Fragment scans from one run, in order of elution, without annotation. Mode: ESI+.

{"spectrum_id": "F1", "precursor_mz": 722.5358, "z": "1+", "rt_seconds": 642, "mass": [74.0970, 373.2347, 57.0706, 253.1949, 75.1003, 299.2002, 374.2386], "intensity": [999, 246, 105, 94, 48, 46, 45]}

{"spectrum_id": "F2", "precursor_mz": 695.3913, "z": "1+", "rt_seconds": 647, "mass": [695.3891, 74.0970, 57.0706, 60.0450, 95.0859, 75.1003, 71.0861, 253.1928, 87.0446, 371.2195], "intensity": [999, 961, 157, 57, 54, 47, 42, 40, 40, 38]}

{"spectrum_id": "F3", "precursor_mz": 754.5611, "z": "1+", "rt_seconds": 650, "mass": [74.0970, 253.1947, 57.0705, 313.2156, 254.1983, 75.1002, 211.1480], "intensity": [999, 264, 120, 77, 57, 42, 40]}

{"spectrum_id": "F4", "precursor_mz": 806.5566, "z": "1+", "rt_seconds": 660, "mass": [74.0970, 658.4222, 583.3771, 659.4259, 477.2995, 584.3811, 57.0705, 401.2478, 461.2690, 429.2424], "intensity": [999, 817, 528, 433, 255, 227, 156, 143, 140, 117]}

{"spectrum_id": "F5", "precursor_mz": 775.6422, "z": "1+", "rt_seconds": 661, "mass": [775.6432, 74.0970, 216.7734, 57.0706, 216.7984, 81.0702, 69.0703, 121.1023, 303.3425, 95.0857], "intensity": [999, 949, 178, 149, 55, 44, 38, 38, 38, 36]}

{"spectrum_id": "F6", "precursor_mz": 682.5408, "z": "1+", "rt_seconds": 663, "mass": [74.0970, 253.1951, 57.0706, 75.1003, 254.1984, 312.3268, 313.2158, 60.0451, 211.1485, 219.0844], "intensity": [999, 226, 126, 61, 59, 59, 52, 42, 39, 31]}

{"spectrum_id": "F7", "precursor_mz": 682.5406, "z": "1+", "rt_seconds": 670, "mass": [74.0970, 253.1951, 57.0706, 312.3264, 254.1994, 313.2178, 75.1002, 71.0860, 88.0761, 60.0449], "intensity": [999, 175, 157, 69, 54, 48, 42, 40, 36, 34]}

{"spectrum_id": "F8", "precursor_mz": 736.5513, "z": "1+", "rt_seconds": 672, "mass": [74.0970, 253.1949, 57.0706, 254.1984, 313.2161, 75.1003, 211.1480], "intensity": [999, 259, 121, 60, 60, 47, 39]}

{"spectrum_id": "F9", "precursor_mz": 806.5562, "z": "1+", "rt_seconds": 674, "mass": [74.0970, 658.4222, 583.3776, 659.4253, 477.2994, 584.3810, 401.2477, 660.4297, 461.2676, 57.0705], "intensity": [999, 998, 535, 521, 314, 280, 174, 145, 144, 142]}

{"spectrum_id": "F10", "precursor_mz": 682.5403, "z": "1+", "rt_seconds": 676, "mass": [74.0970, 373.2346, 253.1949, 57.0706, 254.1982, 75.1004, 313.2157, 211.1480], "intensity": [999, 468, 213, 113, 51, 47, 40, 33]}

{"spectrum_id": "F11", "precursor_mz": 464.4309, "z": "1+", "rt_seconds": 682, "mass": [74.0970, 89.0601, 57.0706, 217.9833, 217.9562, 133.0854, 303.3395, 75.0999, 98.9843], "intensity": [999, 114, 102, 66, 57, 47, 37, 34, 32]}

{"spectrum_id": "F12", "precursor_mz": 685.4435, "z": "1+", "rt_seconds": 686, "mass": [373.2347, 253.1949, 374.2380, 335.1978, 254.1984, 211.1482, 74.0970, 60.0451, 685.4426, 375.2411], "intensity": [999, 272, 268, 143, 61, 60, 56, 54, 52, 36]}

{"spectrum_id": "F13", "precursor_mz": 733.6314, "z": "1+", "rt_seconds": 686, "mass": [74.0970, 253.1948, 57.0705, 313.2158], "intensity": [999, 207, 108, 63]}

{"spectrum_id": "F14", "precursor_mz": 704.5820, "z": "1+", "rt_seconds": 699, "mass": [74.0970, 164.0931, 57.0706, 75.1001], "intensity": [999, 126, 115, 39]}

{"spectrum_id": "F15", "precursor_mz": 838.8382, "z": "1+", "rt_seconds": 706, "mass": [226.9514, 158.9641, 90.9772, 74.0970, 362.9258, 59.0498, 303.3311, 294.9382, 430.9128, 95.0863], "intensity": [999, 518, 430, 304, 226, 76, 63, 60, 43, 40]}

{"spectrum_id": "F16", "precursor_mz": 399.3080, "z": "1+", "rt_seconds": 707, "mass": [129.9877, 399.3086, 90.9771, 74.0970, 62.9824, 197.9746, 158.9641, 73.0292, 85.9982, 57.0707], "intensity": [999, 890, 426, 255, 236, 114, 103, 84, 69, 52]}

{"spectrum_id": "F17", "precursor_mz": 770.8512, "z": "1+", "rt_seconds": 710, "mass": [226.9514, 90.9771, 158.9640, 74.0971, 217.1648, 362.9249, 57.0704, 294.9381, 81.0701, 226.9772], "intensity": [999, 602, 537, 298, 135, 86, 54, 40, 40, 40]}

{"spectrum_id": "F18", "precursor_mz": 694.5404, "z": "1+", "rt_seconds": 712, "mass": [74.0970, 253.1947, 57.0705, 313.2148, 254.1976, 211.1472, 75.1002], "intensity": [999, 239, 130, 70, 55, 44, 42]}

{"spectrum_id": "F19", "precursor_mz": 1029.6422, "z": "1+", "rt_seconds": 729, "mass": [351.1923, 679.3961, 352.1980, 350.1847, 373.2348, 267.1740, 680.3997, 74.0970, 253.1593, 268.1796], "intensity": [999, 481, 388, 340, 293, 256, 233, 122, 116, 101]}

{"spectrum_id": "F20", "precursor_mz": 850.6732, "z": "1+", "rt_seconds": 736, "mass": [850.6744, 74.0970, 303.3334, 484.3248, 81.0705, 95.0863, 90.9765, 93.0698, 121.1008, 145.8733], "intensity": [999, 346, 49, 44, 40, 25, 23, 19, 19, 18]}

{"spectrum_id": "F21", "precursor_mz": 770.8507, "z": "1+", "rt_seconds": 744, "mass": [226.9513, 90.9771, 158.9641, 362.9247, 74.0969, 227.9548, 294.9388, 57.0705], "intensity": [999, 627, 532, 95, 71, 42, 39, 30]}

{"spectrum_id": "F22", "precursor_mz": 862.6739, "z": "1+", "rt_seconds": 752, "mass": [862.6737, 74.0970, 496.3258, 590.4241, 95.9614, 432.3781, 217.7551, 69.0706, 109.1017, 303.3221], "intensity": [999, 226, 37, 35, 34, 33, 30, 27, 25, 21]}

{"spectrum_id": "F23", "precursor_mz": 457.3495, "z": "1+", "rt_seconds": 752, "mass": [457.3513, 74.0971, 217.8972, 184.8880, 129.9871, 303.3433, 90.9769, 303.3105, 112.0882, 200.8688], "intensity": [999, 220, 178, 67, 57, 33, 32, 32, 27, 24]}

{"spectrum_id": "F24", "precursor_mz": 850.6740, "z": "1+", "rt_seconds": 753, "mass": [850.6733, 74.0970, 216.8467, 484.3244, 95.0859, 216.8216, 81.0705, 303.3154, 90.9771, 303.3480], "intensity": [999, 285, 140, 35, 34, 28, 25, 25, 22, 19]}

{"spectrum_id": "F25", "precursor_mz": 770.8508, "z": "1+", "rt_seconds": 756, "mass": [226.9515, 158.9641, 90.9772, 362.9267, 74.0970, 294.9393, 227.9550], "intensity": [999, 604, 599, 92, 70, 37, 31]}

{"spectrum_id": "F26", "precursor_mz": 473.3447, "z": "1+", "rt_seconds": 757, "mass": [473.3451, 74.0969, 135.0029, 64.9780, 57.0706, 207.0996, 55.9657, 303.3404, 149.0761, 454.4099], "intensity": [999, 172, 95, 50, 39, 36, 33, 32, 30, 30]}

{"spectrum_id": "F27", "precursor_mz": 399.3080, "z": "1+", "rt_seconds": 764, "mass": [129.9877, 399.3090, 90.9771, 62.9824, 74.0971, 197.9749, 158.9646, 85.9984, 73.0290, 311.2927], "intensity": [999, 750, 419, 234, 180, 117, 94, 61, 46, 39]}

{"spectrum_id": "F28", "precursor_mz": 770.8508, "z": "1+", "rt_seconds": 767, "mass": [226.9514, 90.9771, 158.9641, 362.9261, 74.0971, 294.9396, 227.9545], "intensity": [999, 645, 624, 105, 53, 42, 39]}

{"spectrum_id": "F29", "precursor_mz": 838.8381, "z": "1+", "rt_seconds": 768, "mass": [226.9514, 158.9641, 90.9771, 74.0970, 362.9256, 430.9135, 276.2675, 294.9377, 227.9551], "intensity": [999, 542, 476, 251, 199, 51, 50, 49, 38]}

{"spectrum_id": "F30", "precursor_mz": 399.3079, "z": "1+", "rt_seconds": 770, "mass": [129.9876, 399.3085, 90.9771, 62.9823, 74.0970, 197.9748, 158.9642, 85.9981, 73.0287, 57.0705], "intensity": [999, 727, 433, 251, 148, 126, 107, 71, 39, 36]}

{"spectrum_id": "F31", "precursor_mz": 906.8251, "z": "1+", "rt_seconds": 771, "mass": [226.9513, 158.9640, 90.9771, 362.9256, 74.0970, 430.9105, 294.9391, 227.9547], "intensity": [999, 508, 458, 201, 113, 64, 54, 38]}

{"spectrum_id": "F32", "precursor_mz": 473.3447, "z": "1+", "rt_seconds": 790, "mass": [473.3451, 74.0971, 135.0028, 64.9779, 429.4096, 57.0706, 294.8944], "intensity": [999, 151, 103, 45, 34, 31, 31]}

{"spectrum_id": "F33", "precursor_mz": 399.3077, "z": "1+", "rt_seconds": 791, "mass": [129.9876, 399.3086, 90.9771, 62.9824, 74.0970, 197.9745, 158.9639, 85.9981, 265.9626, 73.0288], "intensity": [999, 666, 391, 239, 140, 109, 98, 65, 37, 37]}

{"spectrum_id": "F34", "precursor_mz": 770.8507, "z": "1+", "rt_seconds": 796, "mass": [226.9513, 90.9771, 158.9640, 362.9254, 294.9381, 74.0970, 227.9543], "intensity": [999, 606, 534, 103, 40, 35, 34]}

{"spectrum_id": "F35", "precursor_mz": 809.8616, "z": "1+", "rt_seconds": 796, "mass": [265.9622, 129.9877, 226.9515, 90.9771, 74.0970, 158.9640, 197.9744, 62.9823, 57.0705, 71.0860], "intensity": [999, 993, 985, 767, 634, 613, 213, 157, 106, 93]}

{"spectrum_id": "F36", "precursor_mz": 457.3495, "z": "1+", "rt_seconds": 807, "mass": [457.3518, 74.0971, 184.8893, 90.9777, 303.3256, 129.9878, 89.0603, 57.0706, 276.3350, 185.8914], "intensity": [999, 238, 62, 52, 39, 35, 32, 32, 29, 26]}

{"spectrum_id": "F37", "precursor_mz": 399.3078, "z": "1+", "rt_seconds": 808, "mass": [129.9876, 399.3090, 90.9771, 62.9823, 74.0969, 197.9749, 158.9636, 85.9982, 73.0291], "intensity": [999, 618, 363, 218, 133, 101, 93, 60, 54]}

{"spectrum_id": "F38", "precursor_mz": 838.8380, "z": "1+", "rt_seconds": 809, "mass": [226.9515, 90.9771, 158.9642, 362.9258, 74.0970, 294.9385, 430.9126, 227.9548, 218.2608], "intensity": [999, 505, 495, 195, 67, 60, 49, 45, 40]}

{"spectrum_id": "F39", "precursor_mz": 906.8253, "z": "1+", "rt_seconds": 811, "mass": [226.9513, 158.9640, 90.9771, 362.9260, 430.9135, 74.0970, 294.9398, 227.9549], "intensity": [999, 496, 467, 200, 82, 79, 59, 39]}

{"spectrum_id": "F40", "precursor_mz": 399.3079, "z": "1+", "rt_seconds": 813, "mass": [129.9876, 399.3081, 90.9771, 62.9824, 197.9747, 158.9643, 74.0969, 85.9982, 64.9779, 73.0289], "intensity": [999, 788, 455, 237, 127, 96, 91, 74, 38, 35]}

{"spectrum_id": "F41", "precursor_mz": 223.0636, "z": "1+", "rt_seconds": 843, "mass": [155.9748, 177.9564, 200.9724, 196.9038, 156.9818, 137.9639, 153.9588, 159.9458, 197.9044, 81.0705], "intensity": [999, 624, 487, 438, 247, 205, 197, 144, 126, 123]}

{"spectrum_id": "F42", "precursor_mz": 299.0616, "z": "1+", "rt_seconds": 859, "mass": [299.0613, 283.0305, 187.1117, 145.1011, 133.1013, 253.1944, 74.0969, 81.0705, 211.1479, 173.0951], "intensity": [999, 212, 211, 203, 192, 167, 132, 126, 121, 114]}

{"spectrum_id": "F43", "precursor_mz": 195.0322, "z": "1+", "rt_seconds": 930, "mass": [107.0857, 81.0704, 57.0705, 135.1173, 95.0861, 72.0811, 69.0702, 121.1009, 165.0551, 93.0703], "intensity": [999, 831, 806, 804, 797, 576, 534, 519, 510, 508]}

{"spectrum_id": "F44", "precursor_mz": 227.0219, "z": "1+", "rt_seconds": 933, "mass": [57.0705, 69.0704, 55.0548, 83.0857, 71.0862, 119.0858, 57.0342, 145.1013, 211.1087, 67.0547], "intensity": [999, 988, 612, 537, 418, 414, 376, 373, 365, 362]}

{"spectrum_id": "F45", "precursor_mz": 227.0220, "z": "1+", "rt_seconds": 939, "mass": [69.0704, 57.0705, 83.0860, 55.0548, 173.1327, 72.0451, 95.0859, 86.0970, 97.1016, 171.1170], "intensity": [999, 844, 648, 648, 468, 460, 428, 375, 370, 351]}

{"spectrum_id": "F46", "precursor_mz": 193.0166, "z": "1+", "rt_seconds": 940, "mass": [135.1169, 95.0859, 81.0704, 93.0702, 107.0856, 167.0556, 149.0452, 119.0860, 135.0806, 73.0473], "intensity": [999, 989, 913, 867, 771, 749, 635, 613, 568, 548]}

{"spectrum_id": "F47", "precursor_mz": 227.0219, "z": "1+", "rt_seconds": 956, "mass": [69.0704, 57.0706, 55.0549, 83.0857, 95.0862, 97.1012, 71.0859, 93.0703, 129.0703, 171.1172], "intensity": [999, 908, 745, 692, 570, 507, 449, 382, 364, 361]}

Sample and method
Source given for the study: environmental samples
Instrument: Q Exactive HF
Preparation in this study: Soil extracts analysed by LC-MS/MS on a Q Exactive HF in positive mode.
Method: positive mode LC-MS/MS, Q Exactive HF
Material: forest soil
Setting: forest
Project: Tuebingen Forest Soil Meta-Metabolome
